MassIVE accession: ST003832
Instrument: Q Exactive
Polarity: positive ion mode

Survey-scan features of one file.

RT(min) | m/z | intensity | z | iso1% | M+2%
9.54 | 290.080 | 2.1e5 | - | - | -
9.54 | 281.061 | 2.0e5 | - | - | -
9.54 | 465.103 | 1.5e5 | - | - | -
9.54 | 313.090 | 1.3e5 | - | - | -
9.54 | 470.107 | 1.3e5 | - | - | -
9.54 | 290.097 | 1.2e5 | - | - | -
9.54 | 116.016 | 1.2e5 | - | - | -
9.54 | 173.092 | 9.9e4 | - | - | -
9.57 | 414.104 | 3.2e5 | - | - | -
9.57 | 668.140 | 3.1e5 | - | - | -
9.57 | 245.113 | 1.5e5 | - | - | -
9.57 | 324.092 | 1.5e5 | - | - | -
9.57 | 198.053 | 1.4e5 | - | - | -
9.57 | 400.080 | 1.4e5 | - | - | -
9.57 | 190.107 | 1.3e5 | - | - | -
9.59 | 148.012 | 4.7e5 | - | - | -
9.59 | 146.165 | 4.0e5 | - | - | -
9.59 | 507.113 | 3.0e5 | - | - | -
9.59 | 366.143 | 2.5e5 | - | - | -
9.59 | 130.058 | 2.5e5 | - | - | -
9.59 | 238.045 | 2.3e5 | - | - | -
9.59 | 148.084 | 1.8e5 | - | - | -
9.59 | 130.066 | 1.6e5 | - | - | -
9.59 | 86.096 | 1.5e5 | - | - | -
9.59 | 425.044 | 1.3e5 | - | - | -
9.62 | 172.080 | 4.5e5 | - | - | -
9.62 | 637.156 | 3.6e5 | - | - | -
9.62 | 519.179 | 3.0e5 | - | - | -
9.62 | 153.071 | 2.6e5 | - | - | -
9.62 | 175.071 | 2.2e5 | - | - | -
9.62 | 267.097 | 1.5e5 | - | - | -
9.62 | 313.143 | 1.4e5 | - | - | -
9.62 | 107.065 | 1.3e5 | - | - | -
9.62 | 173.201 | 1.2e5 | - | - | -
9.64 | 130.012 | 3.9e5 | - | - | -
9.64 | 85.028 | 3.3e5 | - | - | -
9.64 | 172.060 | 2.5e5 | - | - | -
9.64 | 75.031 | 1.5e5 | - | - | -
9.64 | 227.102 | 1.4e5 | - | - | -
9.64 | 251.185 | 1.2e5 | - | - | -
